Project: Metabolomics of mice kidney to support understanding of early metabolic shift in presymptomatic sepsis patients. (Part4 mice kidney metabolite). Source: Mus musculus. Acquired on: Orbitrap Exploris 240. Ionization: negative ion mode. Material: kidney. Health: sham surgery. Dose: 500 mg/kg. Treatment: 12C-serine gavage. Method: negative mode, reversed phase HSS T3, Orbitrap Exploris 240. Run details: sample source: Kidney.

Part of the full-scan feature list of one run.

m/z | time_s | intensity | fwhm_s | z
219.863 | 247 | 1.8e5 | 6 | -
187.873 | 247 | 1.6e5 | 6 | -
213.873 | 247 | 1.0e5 | 6 | -
656.715 | 247 | 8.2e4 | 6 | 1
242.887 | 247 | 6.6e4 | 6 | -
228.846 | 247 | 6.6e4 | 6 | -
352.853 | 247 | 6.5e4 | 7 | -
500.785 | 247 | 4.7e4 | 5 | -
257.819 | 247 | 4.7e4 | 6 | -
161.850 | 247 | 1.8e5 | 6 | -
238.875 | 247 | 1.5e5 | 6 | -
209.834 | 247 | 1.3e5 | 6 | -
293.885 | 247 | 1.3e5 | 5 | -
223.902 | 247 | 1.3e5 | 7 | -
189.871 | 247 | 1.3e5 | 6 | -
275.919 | 247 | 1.2e5 | 6 | -
303.913 | 247 | 1.2e5 | 6 | -
265.890 | 247 | 9.7e4 | 6 | -
252.916 | 247 | 7.9e4 | 6 | -
283.856 | 247 | 6.4e4 | 5 | -
210.879 | 247 | 5.5e4 | 6 | -
179.936 | 248 | 1.8e5 | 78 | -
162.893 | 248 | 6.8e4 | 78 | -
300.945 | 248 | 4.7e4 | 6 | -
101.941 | 249 | 1.9e5 | 87 | -
213.918 | 249 | 1.1e5 | 8 | -
158.908 | 249 | 9.8e4 | 31 | -
342.997 | 249 | 3.2e5 | 7 | -
143.935 | 249 | 1.8e5 | 37 | -
389.003 | 249 | 1.6e5 | 7 | -
596.882 | 249 | 1.5e5 | 7 | 1
254.952 | 249 | 1.5e5 | 7 | -
332.968 | 249 | 1.1e5 | 7 | -
146.931 | 249 | 6.5e4 | 37 | -
416.167 | 249 | 5.6e4 | 6 | -
166.051 | 250 | 2.4e5 | 10 | 1
273.015 | 250 | 1.6e5 | 5 | -
266.978 | 250 | 1.2e5 | 7 | -
370.161 | 250 | 9.6e4 | 5 | -
287.987 | 250 | 9.2e4 | 7 | -
392.945 | 250 | 7.7e4 | 7 | -
106.944 | 250 | 4.7e4 | 30 | -
428.086 | 251 | 3.4e5 | 5 | 1
321.015 | 251 | 2.4e5 | 7 | 1
519.038 | 251 | 1.0e5 | 4 | 1
89.941 | 251 | 1.0e5 | 5 | -
377.089 | 251 | 9.5e4 | 5 | -
213.010 | 251 | 7.5e4 | 5 | -
431.954 | 251 | 6.5e4 | 5 | 1
273.030 | 251 | 6.4e4 | 5 | -
248.023 | 251 | 6.4e4 | 5 | -
314.094 | 251 | 6.2e4 | 4 | -
443.193 | 251 | 5.1e4 | 3 | -
274.023 | 251 | 4.9e4 | 5 | -
423.095 | 251 | 4.8e4 | 5 | -
217.004 | 251 | 4.6e4 | 4 | -
358.103 | 251 | 3.3e5 | 4 | 1
265.989 | 251 | 3.2e5 | 5 | 1
220.991 | 251 | 3.1e5 | 5 | 1
284.025 | 251 | 3.0e5 | 4 | 1
852.300 | 251 | 1.8e5 | 3 | 1
559.181 | 251 | 1.8e5 | 4 | 1
576.283 | 251 | 1.5e5 | 3 | -
404.109 | 251 | 1.5e5 | 4 | 1
377.151 | 251 | 1.4e5 | 4 | 1
306.080 | 251 | 1.4e5 | 5 | -
681.971 | 251 | 1.3e5 | 5 | 1
103.920 | 251 | 1.2e5 | 7 | -
608.121 | 251 | 1.0e5 | 5 | 1
317.021 | 251 | 1.0e5 | 5 | -
130.087 | 251 | 9.9e4 | 5 | -
387.943 | 251 | 9.8e4 | 6 | 1
255.960 | 251 | 9.7e4 | 4 | -
363.107 | 251 | 9.4e4 | 4 | -
373.076 | 251 | 8.8e4 | 5 | 1
87.925 | 251 | 8.4e4 | 7 | -
319.036 | 251 | 8.2e4 | 5 | -
523.032 | 251 | 8.1e4 | 5 | 1
481.165 | 251 | 7.3e4 | 4 | -
396.076 | 251 | 6.8e4 | 5 | -
314.114 | 251 | 6.3e4 | 5 | -
229.025 | 251 | 6.2e4 | 5 | -
489.198 | 251 | 5.8e4 | 4 | -
232.028 | 251 | 5.5e4 | 4 | -
508.184 | 251 | 5.4e4 | 4 | -
256.031 | 251 | 5.0e4 | 5 | -
767.060 | 251 | 4.6e4 | 4 | -
264.981 | 252 | 3.7e5 | 7 | -
102.949 | 252 | 3.2e5 | 209 | -
219.081 | 252 | 1.6e5 | 4 | -
403.087 | 252 | 1.0e5 | 4 | -
317.998 | 252 | 7.7e4 | 4 | 1
421.948 | 252 | 7.6e4 | 5 | -
507.037 | 252 | 6.2e4 | 4 | -
257.957 | 252 | 5.4e4 | 5 | -
344.005 | 252 | 5.4e4 | 4 | -
384.097 | 252 | 5.4e4 | 5 | -
693.211 | 252 | 5.2e4 | 4 | 1
219.983 | 252 | 4.9e4 | 5 | -
243.997 | 252 | 4.7e4 | 5 | -
419.082 | 252 | 4.6e4 | 5 | -
464.063 | 253 | 7.7e4 | 6 | 1
349.868 | 253 | 7.4e4 | 7 | -
235.076 | 253 | 6.8e4 | 5 | -
299.007 | 253 | 6.6e4 | 7 | -
307.969 | 253 | 5.8e4 | 5 | -
256.949 | 253 | 9.0e4 | 7 | -
290.929 | 253 | 6.1e4 | 7 | -
292.000 | 253 | 5.3e4 | 7 | -
205.840 | 254 | 1.5e5 | 3 | -
207.837 | 254 | 1.2e5 | 3 | -
447.131 | 254 | 5.6e4 | 3 | -
209.834 | 254 | 4.6e4 | 3 | -
318.131 | 255 | 4.6e4 | 4 | -
302.952 | 255 | 9.6e4 | 4 | 1
365.043 | 255 | 8.9e4 | 3 | 1
341.984 | 255 | 8.4e4 | 4 | -
362.042 | 255 | 7.0e4 | 5 | -
352.013 | 255 | 6.8e4 | 5 | -
258.961 | 255 | 5.9e4 | 4 | -
234.956 | 256 | 3.4e5 | 4 | 1
274.973 | 256 | 3.0e5 | 3 | -
279.954 | 256 | 2.9e5 | 3 | 1
233.931 | 256 | 1.7e5 | 91 | -
325.959 | 256 | 1.7e5 | 3 | -
136.028 | 256 | 1.6e5 | 3 | -
360.062 | 256 | 1.1e5 | 3 | -
269.925 | 256 | 7.9e4 | 3 | -
263.959 | 256 | 7.8e4 | 3 | -
275.959 | 256 | 6.9e4 | 3 | -
242.964 | 256 | 6.3e4 | 3 | -
92.025 | 256 | 6.3e4 | 3 | -
88.040 | 256 | 5.8e4 | 3 | -
606.958 | 256 | 5.8e4 | 3 | -
217.953 | 256 | 5.5e4 | 4 | -
224.927 | 256 | 4.5e4 | 4 | -
130.051 | 257 | 1.8e5 | 3 | -
239.903 | 257 | 1.6e5 | 10 | -
264.945 | 257 | 1.0e5 | 5 | -
516.925 | 257 | 8.6e4 | 4 | -
470.919 | 257 | 7.5e4 | 3 | -
315.930 | 257 | 7.4e4 | 3 | -
190.966 | 257 | 5.1e4 | 4 | -
305.902 | 257 | 4.8e4 | 4 | -
257.914 | 257 | 7.5e4 | 11 | -
380.886 | 257 | 6.0e4 | 6 | -
232.988 | 257 | 5.3e4 | 4 | -
251.913 | 258 | 2.4e5 | 4 | -
286.188 | 258 | 2.3e5 | 3 | 1
261.942 | 258 | 2.2e5 | 4 | -
73.029 | 258 | 1.6e5 | 4 | -
253.910 | 258 | 7.3e4 | 3 | 1
241.884 | 259 | 3.3e5 | 3 | -
243.881 | 259 | 2.1e5 | 4 | -
277.861 | 259 | 5.4e4 | 3 | -
175.025 | 259 | 5.2e4 | 3 | -
234.928 | 260 | 5.0e4 | 4 | -
229.874 | 260 | 1.8e5 | 10 | -
219.845 | 260 | 1.8e5 | 6 | -
231.871 | 260 | 6.2e4 | 11 | -
183.848 | 260 | 5.3e4 | 5 | -
197.902 | 261 | 3.0e5 | 10 | -
209.834 | 261 | 1.3e5 | 4 | -
221.842 | 261 | 1.2e5 | 6 | -
223.902 | 261 | 9.2e4 | 10 | -
352.101 | 261 | 9.1e4 | 3 | -
255.822 | 261 | 8.3e4 | 5 | -
257.819 | 261 | 7.8e4 | 6 | -
511.793 | 261 | 7.8e4 | 6 | -
192.981 | 261 | 7.3e4 | 4 | -
189.870 | 261 | 7.0e4 | 4 | -
252.916 | 261 | 5.7e4 | 7 | -
285.853 | 261 | 4.8e4 | 4 | -
161.850 | 262 | 1.9e5 | 4 | -
163.847 | 262 | 1.7e5 | 4 | -
219.863 | 262 | 1.7e5 | 4 | -
238.875 | 262 | 1.4e5 | 5 | -
197.808 | 262 | 1.3e5 | 4 | -
293.885 | 262 | 1.3e5 | 4 | -
303.913 | 262 | 1.2e5 | 9 | -
187.874 | 262 | 1.1e5 | 4 | -
129.867 | 262 | 1.1e5 | 5 | -
148.879 | 262 | 1.1e5 | 4 | -
195.811 | 262 | 1.0e5 | 4 | -
248.904 | 262 | 1.0e5 | 10 | -
199.899 | 262 | 9.6e4 | 10 | -
228.846 | 262 | 9.0e4 | 4 | -
153.913 | 262 | 8.8e4 | 10 | -
213.873 | 262 | 8.0e4 | 4 | -
265.890 | 262 | 8.0e4 | 4 | -
283.856 | 262 | 7.9e4 | 4 | -
123.878 | 262 | 7.7e4 | 4 | -
275.919 | 262 | 7.6e4 | 10 | -
119.908 | 262 | 7.5e4 | 3 | -
465.787 | 262 | 6.9e4 | 6 | -
230.843 | 262 | 6.3e4 | 4 | -
211.918 | 262 | 6.2e4 | 4 | -
199.805 | 262 | 5.7e4 | 4 | -
253.965 | 262 | 5.6e4 | 6 | -
165.844 | 262 | 5.4e4 | 4 | -
220.909 | 262 | 5.0e4 | 10 | -
352.854 | 262 | 4.8e4 | 5 | -
240.872 | 262 | 4.8e4 | 6 | -
295.882 | 262 | 4.7e4 | 3 | -
137.036 | 262 | 1.1e5 | 4 | -
302.951 | 262 | 9.5e4 | 4 | -
292.922 | 262 | 7.4e4 | 3 | -
395.241 | 262 | 4.5e4 | 3 | -
341.984 | 263 | 1.1e5 | 3 | -
343.981 | 263 | 7.5e4 | 2 | -
342.905 | 263 | 5.9e4 | 2 | -
360.966 | 263 | 5.3e4 | 5 | -
315.204 | 263 | 5.2e4 | 2 | -
232.931 | 264 | 2.0e5 | 5 | -
187.109 | 264 | 1.7e5 | 3 | -
244.130 | 264 | 1.4e5 | 3 | -
188.941 | 264 | 1.4e5 | 4 | 1
229.937 | 264 | 8.7e4 | 3 | -
362.042 | 264 | 8.1e4 | 3 | -
185.947 | 264 | 7.1e4 | 3 | -
425.922 | 264 | 7.1e4 | 4 | -
314.960 | 264 | 7.0e4 | 5 | -
352.013 | 264 | 6.7e4 | 3 | -
299.919 | 264 | 6.6e4 | 11 | -
157.931 | 264 | 5.4e4 | 4 | -
401.215 | 264 | 4.7e4 | 3 | -
325.997 | 264 | 3.3e5 | 3 | 1
461.065 | 264 | 2.9e5 | 3 | 1
506.063 | 264 | 2.9e5 | 3 | 1
460.057 | 264 | 2.4e5 | 3 | -
483.928 | 264 | 2.4e5 | 3 | 1
267.099 | 264 | 2.0e5 | 3 | -
118.993 | 264 | 1.6e5 | 48 | -
305.939 | 264 | 1.6e5 | 3 | -
596.134 | 264 | 1.4e5 | 3 | -
451.037 | 264 | 1.3e5 | 3 | -
367.000 | 264 | 1.3e5 | 3 | -
315.968 | 264 | 1.2e5 | 3 | -
343.995 | 264 | 1.0e5 | 19 | 1
383.122 | 264 | 1.0e5 | 3 | -
307.936 | 264 | 9.9e4 | 3 | -
370.994 | 264 | 9.6e4 | 4 | 1
191.020 | 264 | 9.3e4 | 5 | -
334.005 | 264 | 8.3e4 | 3 | -
437.922 | 264 | 7.9e4 | 3 | -
175.942 | 264 | 7.7e4 | 4 | -
288.120 | 264 | 6.8e4 | 4 | -
143.952 | 264 | 6.0e4 | 5 | -
280.999 | 264 | 5.9e4 | 3 | -
301.104 | 264 | 5.1e4 | 3 | -
248.054 | 264 | 5.1e4 | 3 | -
262.989 | 264 | 4.7e4 | 3 | -
336.168 | 265 | 2.1e5 | 3 | -
302.136 | 265 | 1.0e5 | 3 | -
350.937 | 266 | 6.0e4 | 3 | -
340.908 | 266 | 4.8e4 | 5 | -
162.839 | 267 | 2.8e5 | 8 | -
205.065 | 267 | 1.4e5 | 3 | -
126.881 | 267 | 1.1e5 | 8 | -
136.910 | 267 | 1.1e5 | 8 | -
231.099 | 267 | 1.0e5 | 3 | -
164.836 | 267 | 8.1e4 | 8 | -
183.848 | 267 | 7.8e4 | 5 | -
128.878 | 267 | 7.7e4 | 8 | -
213.088 | 267 | 6.4e4 | 3 | -
187.861 | 267 | 6.3e4 | 8 | -
343.210 | 267 | 7.6e4 | 3 | -
172.868 | 267 | 7.4e4 | 8 | -
306.008 | 267 | 6.1e4 | 3 | -
168.836 | 267 | 4.7e4 | 7 | -
219.081 | 268 | 2.2e5 | 3 | -
267.146 | 268 | 1.9e5 | 3 | 1
308.162 | 268 | 1.6e5 | 4 | -
133.907 | 268 | 6.8e4 | 3 | -
343.946 | 268 | 5.8e4 | 3 | -
364.003 | 268 | 5.3e4 | 3 | -
316.036 | 268 | 4.9e4 | 3 | -
134.865 | 269 | 1.7e5 | 8 | -
155.874 | 269 | 1.4e5 | 7 | -
180.900 | 269 | 1.3e5 | 8 | -
170.871 | 269 | 1.1e5 | 8 | -
303.913 | 269 | 9.6e4 | 10 | -
511.793 | 269 | 9.3e4 | 8 | -
157.872 | 269 | 8.9e4 | 8 | -
136.863 | 269 | 6.7e4 | 8 | -
170.833 | 269 | 6.4e4 | 7 | -
252.916 | 269 | 4.8e4 | 9 | -
205.840 | 269 | 3.3e5 | 5 | -
197.902 | 269 | 2.8e5 | 10 | -
132.868 | 269 | 2.5e5 | 8 | -
161.850 | 269 | 1.5e5 | 5 | -
302.136 | 269 | 1.5e5 | 4 | -
163.847 | 269 | 1.3e5 | 5 | -
197.808 | 269 | 1.1e5 | 6 | -
148.879 | 269 | 8.3e4 | 10 | -
386.241 | 269 | 6.8e4 | 4 | -
283.856 | 269 | 6.4e4 | 5 | -
189.871 | 269 | 5.6e4 | 6 | -
228.846 | 269 | 5.5e4 | 6 | -
165.844 | 269 | 5.2e4 | 5 | -
265.890 | 269 | 4.9e4 | 10 | -
656.715 | 269 | 4.6e4 | 6 | 1
116.929 | 270 | 2.0e5 | 54 | -
185.962 | 270 | 1.5e5 | 2 | -
209.834 | 270 | 1.2e5 | 6 | -
144.923 | 270 | 1.1e5 | 5 | -
173.926 | 270 | 1.1e5 | 6 | -
293.885 | 270 | 9.5e4 | 10 | -
195.811 | 270 | 8.5e4 | 6 | -
354.178 | 270 | 7.7e4 | 3 | -
231.899 | 270 | 7.4e4 | 3 | -
119.908 | 270 | 7.3e4 | 6 | -
275.919 | 270 | 7.1e4 | 10 | -
199.805 | 270 | 6.3e4 | 5 | -
172.830 | 270 | 4.6e4 | 7 | -
103.040 | 271 | 3.3e5 | 4 | -
193.944 | 271 | 1.3e5 | 3 | -
203.973 | 271 | 1.2e5 | 3 | -
250.911 | 271 | 9.5e4 | 3 | -
219.009 | 271 | 8.3e4 | 3 | -
260.940 | 271 | 7.6e4 | 3 | -
315.950 | 271 | 7.4e4 | 3 | -
277.086 | 271 | 6.3e4 | 3 | -
235.938 | 271 | 4.7e4 | 3 | -
160.842 | 272 | 2.7e5 | 8 | -
468.016 | 272 | 1.6e5 | 2 | -
469.023 | 272 | 1.4e5 | 2 | -
238.858 | 272 | 5.9e4 | 8 | -
457.987 | 272 | 5.2e4 | 2 | -
387.225 | 272 | 5.3e4 | 4 | -
250.951 | 273 | 2.0e5 | 3 | -
279.954 | 273 | 1.4e5 | 3 | -
429.247 | 273 | 1.3e5 | 3 | -
150.018 | 273 | 1.0e5 | 3 | -
293.901 | 273 | 7.3e4 | 3 | -
313.959 | 274 | 3.2e5 | 3 | -
296.956 | 274 | 2.8e5 | 3 | 1
402.984 | 274 | 1.7e5 | 3 | -
239.903 | 274 | 1.7e5 | 37 | -
337.960 | 274 | 1.2e5 | 3 | -
303.930 | 274 | 1.2e5 | 3 | -
152.023 | 274 | 1.1e5 | 3 | -
248.904 | 274 | 9.1e4 | 10 | -
236.930 | 274 | 9.1e4 | 10 | -
341.954 | 274 | 8.6e4 | 3 | -
257.914 | 274 | 8.5e4 | 37 | -
325.041 | 274 | 8.3e4 | 3 | -
315.016 | 274 | 5.3e4 | 3 | -
295.949 | 274 | 5.0e4 | 3 | -
364.981 | 274 | 4.6e4 | 3 | -
250.922 | 274 | 1.2e5 | 5 | -
286.928 | 274 | 9.2e4 | 4 | -
276.899 | 274 | 8.2e4 | 3 | -
278.896 | 274 | 4.8e4 | 3 | -
248.925 | 275 | 1.4e5 | 5 | -
295.094 | 275 | 8.9e4 | 3 | -
218.067 | 275 | 7.0e4 | 3 | -
356.000 | 276 | 1.4e5 | 3 | -
381.214 | 276 | 1.3e5 | 3 | -
281.114 | 276 | 1.1e5 | 3 | -
357.997 | 276 | 6.7e4 | 3 | -
376.057 | 276 | 6.4e4 | 3 | -
366.028 | 276 | 5.5e4 | 3 | -
405.901 | 276 | 2.7e5 | 3 | 1
403.904 | 276 | 2.6e5 | 3 | -
407.052 | 276 | 2.0e5 | 3 | -
342.987 | 276 | 1.5e5 | 3 | -
359.031 | 276 | 1.5e5 | 3 | -
390.933 | 276 | 1.2e5 | 3 | 1
371.920 | 276 | 1.2e5 | 3 | -
200.056 | 276 | 1.1e5 | 3 | -
365.932 | 276 | 6.8e4 | 3 | -
445.943 | 276 | 6.8e4 | 3 | -
102.934 | 276 | 6.7e4 | 120 | -
375.960 | 276 | 6.6e4 | 3 | -
187.109 | 276 | 5.7e4 | 3 | -
129.019 | 276 | 5.6e4 | 3 | -
400.962 | 276 | 5.3e4 | 3 | -
115.040 | 277 | 3.1e5 | 3 | -
231.099 | 277 | 9.7e4 | 3 | -
305.968 | 277 | 9.3e4 | 5 | -
295.939 | 277 | 7.1e4 | 4 | -
279.995 | 278 | 1.4e5 | 3 | -
285.910 | 278 | 6.1e4 | 5 | -
364.003 | 278 | 5.7e4 | 3 | -
353.974 | 278 | 4.9e4 | 3 | -
405.163 | 278 | 4.6e4 | 3 | -
343.946 | 278 | 4.5e4 | 3 | -
276.102 | 279 | 8.3e4 | 3 | -
345.039 | 279 | 6.2e4 | 3 | -
286.888 | 280 | 1.4e5 | 3 | -
250.911 | 280 | 9.8e4 | 3 | -
288.885 | 280 | 9.7e4 | 3 | -
260.940 | 280 | 7.3e4 | 3 | -
296.917 | 280 | 6.9e4 | 3 | -
259.094 | 280 | 5.4e4 | 3 | -
344.031 | 280 | 5.4e4 | 3 | -
159.030 | 280 | 1.2e5 | 5 | -
349.958 | 280 | 9.8e4 | 4 | -
403.068 | 280 | 6.5e4 | 2 | -
